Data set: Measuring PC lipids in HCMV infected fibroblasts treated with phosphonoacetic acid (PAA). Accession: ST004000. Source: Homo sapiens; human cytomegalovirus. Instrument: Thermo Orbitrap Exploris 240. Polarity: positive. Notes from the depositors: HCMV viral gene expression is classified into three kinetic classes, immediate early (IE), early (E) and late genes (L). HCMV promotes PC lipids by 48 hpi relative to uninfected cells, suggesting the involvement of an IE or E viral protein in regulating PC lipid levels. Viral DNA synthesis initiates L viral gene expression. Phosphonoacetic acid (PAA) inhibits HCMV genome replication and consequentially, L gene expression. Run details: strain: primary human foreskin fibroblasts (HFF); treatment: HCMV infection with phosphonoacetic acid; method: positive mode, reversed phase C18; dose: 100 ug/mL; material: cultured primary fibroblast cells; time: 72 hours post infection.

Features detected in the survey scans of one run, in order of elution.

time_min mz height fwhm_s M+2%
0.30 470.8116 1.7e5 5 -
0.30 379.0137 1.3e5 6 -
0.30 511.8472 1.0e5 5 -
0.30 322.9511 8.0e4 6 -
0.32 513.8425 4.3e5 5 -
0.32 485.8112 2.3e5 5 -
0.32 350.9824 1.6e5 7 -
0.32 467.8370 1.3e5 5 -
0.32 453.7847 1.2e5 4 -
0.32 439.8059 9.9e4 6 -
0.32 481.8891 7.9e4 5 -
0.32 453.8578 7.4e4 7 -
0.33 471.7955 1.2e5 5 -
0.50 513.8424 4.6e5 8 -
0.50 350.9824 1.6e5 8 -
0.50 379.0137 1.2e5 8 -
0.50 511.8471 9.1e4 9 -
0.50 322.9511 6.2e4 9 -
0.55 467.8369 2.3e5 7 -
0.55 471.7956 2.0e5 9 -
0.55 439.8058 1.6e5 6 -
0.55 453.8578 1.1e5 7 -
0.55 408.7872 9.4e4 6 -
0.55 481.8889 8.6e4 11 -
0.56 485.8112 2.4e5 9 -
0.56 470.8116 1.4e5 8 -
0.56 453.7848 1.3e5 9 -
0.69 513.8425 2.4e5 4 -
0.69 485.8111 1.4e5 5 -
0.69 471.7956 9.4e4 5 -
0.69 467.8369 8.5e4 5 -
0.69 470.8116 7.6e4 6 -
0.79 513.8424 3.7e5 3 -
0.79 485.8110 1.8e5 5 -
0.79 350.9824 1.6e5 3 -
1.06 470.8115 1.1e5 9 -
1.11 513.8423 3.1e5 7 5
1.11 350.9824 1.8e5 13 -
1.11 485.8112 1.8e5 8 -
1.11 379.0137 1.4e5 12 -
1.11 467.8370 1.2e5 8 -
1.11 471.7956 1.1e5 9 -
1.11 453.7847 9.0e4 8 -
1.11 439.8057 8.8e4 8 -
1.11 322.9510 8.1e4 7 -
1.11 330.8446 7.6e4 13 -
1.42 513.8425 4.7e5 3 -
1.42 485.8110 2.7e5 5 -
1.42 467.8369 2.2e5 5 -
1.42 470.8115 2.1e5 3 -
1.42 471.7956 2.0e5 5 -
1.42 453.7849 1.5e5 7 -
1.42 439.8056 1.5e5 5 -
1.42 350.9823 9.6e4 4 -
1.42 481.8891 7.9e4 7 -
1.45 256.8207 9.7e4 6 -
1.45 254.8236 7.1e4 8 -
1.47 798.4165 7.8e4 5 -
1.47 788.5062 7.3e4 5 -
1.47 781.5530 6.3e4 5 -
1.47 800.4144 6.3e4 6 -
1.47 790.5032 6.1e4 5 -
1.49 814.3906 1.5e5 5 -
1.49 816.3880 1.0e5 4 -
1.49 799.5246 8.7e4 7 -
1.49 771.6427 8.6e4 5 -
1.49 797.5268 8.4e4 6 -
1.49 783.5504 7.6e4 7 -
1.49 812.3940 7.6e4 5 -
1.49 778.5949 7.4e4 6 -
1.49 796.5663 7.1e4 7 -
1.49 802.4828 7.0e4 7 -
1.49 775.6367 6.8e4 5 -
1.49 388.7121 6.6e4 8 -
1.49 806.4769 6.3e4 6 -
1.49 792.5717 6.2e4 9 -
1.49 390.7092 6.2e4 8 -
1.49 801.5218 6.1e4 6 -
1.50 830.3643 1.4e5 8 -
1.50 832.3617 1.1e5 8 -
1.50 828.3681 1.0e5 8 -
1.50 820.4535 9.1e4 7 -
1.50 804.4797 8.9e4 6 -
1.50 825.4090 8.1e4 8 -
1.50 794.5689 8.0e4 6 -
1.50 404.6860 7.6e4 16 -
1.50 809.4349 7.4e4 6 -
1.50 834.3587 7.4e4 8 -
1.50 789.6133 7.0e4 6 -
1.50 817.4956 7.0e4 7 -
1.50 823.4118 6.8e4 8 -
1.50 810.5426 6.5e4 10 -
1.50 784.6578 6.4e4 6 -
1.50 462.6447 6.1e4 24 -
1.50 520.6030 6.1e4 12 -
1.52 220.1179 1.6e5 15 -
1.52 850.3328 8.1e4 9 -
1.52 839.3857 6.3e4 12 -
1.52 520.3326 6.0e4 27 -
1.53 846.3387 1.3e5 12 -
1.53 822.4510 7.3e4 8 -
1.53 406.6831 6.9e4 15 -
1.53 815.4984 6.4e4 12 -
1.53 818.4562 6.2e4 13 -
1.55 860.3158 1.1e5 14 -
1.55 848.3359 1.1e5 16 -
1.55 844.3418 9.9e4 11 -
1.55 836.4277 8.2e4 10 -
1.55 540.5713 8.2e4 13 -
1.55 843.3800 7.6e4 11 -
1.55 478.6185 6.5e4 24 -
1.55 536.5770 6.3e4 16 -
1.55 596.5329 6.3e4 11 -
1.55 838.4249 6.2e4 12 -
1.57 335.1060 2.1e5 21 -
1.57 538.5743 9.1e4 15 -
1.57 841.3827 8.7e4 10 -
1.57 612.5069 6.8e4 21 -
1.57 842.3454 6.5e4 13 -
1.57 614.5040 6.4e4 19 -
1.58 862.3126 1.4e5 19 -
1.58 480.6157 6.6e4 28 -
1.58 831.4723 6.2e4 22 -
1.60 239.1489 8.1e4 24 -
1.60 283.1751 7.3e4 21 -
1.62 239.2248 1.6e5 31 -
1.62 864.3099 1.2e5 15 -
1.62 420.6599 8.8e4 26 -
1.62 422.6572 8.4e4 32 -
1.62 866.3073 8.0e4 17 -
1.62 857.3562 7.2e4 17 -
1.63 878.2867 1.2e5 19 -
1.63 882.2805 8.8e4 17 -
1.63 554.5483 8.3e4 23 -
1.63 570.5222 7.3e4 22 -
1.63 859.3540 6.4e4 19 -
1.65 496.5896 7.5e4 24 -
1.65 552.5510 7.1e4 22 -
1.66 894.2602 1.4e5 19 -
1.66 628.4807 6.9e4 18 -
1.68 896.2574 1.4e5 16 -
1.68 880.2838 1.3e5 22 -
1.68 892.2633 9.0e4 15 -
1.68 912.2307 7.6e4 16 -
1.68 351.0993 7.6e4 12 -
1.68 273.0735 7.0e4 13 -
1.68 1086.1076 6.8e4 13 -
1.70 356.2795 3.3e5 28 -
1.70 275.0891 1.1e5 11 -
1.70 309.2271 9.1e4 15 -
1.70 876.2896 9.1e4 20 -
1.70 898.2545 7.8e4 17 -
1.70 233.0785 7.3e4 15 -
1.70 215.1253 7.3e4 17 -
1.70 344.2279 6.9e4 17 -
1.70 476.3065 6.9e4 21 -
1.71 429.2401 8.0e5 31 8
1.71 431.0948 3.5e5 29 -
1.71 273.1672 1.9e5 18 -
1.71 370.2952 1.5e5 27 -
1.71 257.0785 9.9e4 15 -
1.71 436.6338 8.5e4 21 -
1.73 331.2091 9.3e4 19 -
1.73 386.2901 7.6e4 13 -
1.73 910.2320 7.3e4 15 -
1.73 494.5923 7.1e4 21 -
1.74 259.0942 9.2e4 12 -
1.74 403.0310 6.7e4 16 -
1.76 226.1801 1.6e5 30 -
1.76 251.1853 8.9e4 25 -
1.76 568.5249 6.3e4 13 -
1.76 630.4780 6.1e4 20 -
1.76 307.1539 6.1e4 25 -
1.78 311.0379 7.7e4 12 -
1.81 438.6310 6.6e4 31 -
1.84 463.2668 9.1e4 8 -
1.84 261.1097 7.0e4 11 -
1.91 295.0709 8.3e4 14 -
1.92 513.8425 1.8e5 3 -
1.92 274.2740 1.6e5 6 -
1.92 485.8113 8.1e4 4 -
1.92 277.0837 6.2e4 16 -
1.94 203.0038 1.5e5 22 -
1.94 333.1462 1.2e5 4 -
1.95 277.1798 1.7e5 52 -
1.95 221.1173 1.0e5 21 -
1.95 269.1747 7.8e4 19 -
1.95 367.1323 7.6e4 13 -
1.95 207.1016 7.5e4 15 -
1.95 350.9686 7.4e4 34 -
1.95 407.0312 7.1e4 22 -
1.95 425.0418 7.0e4 16 -
1.95 295.1902 6.6e4 17 -
1.95 290.2689 6.5e4 11 -
1.95 232.0345 6.2e4 19 -
1.95 443.3409 6.0e4 21 -
1.97 217.0194 4.6e5 21 -
1.97 213.0245 4.2e5 33 -
1.97 319.0331 4.0e5 30 -
1.97 245.0507 2.3e5 34 -
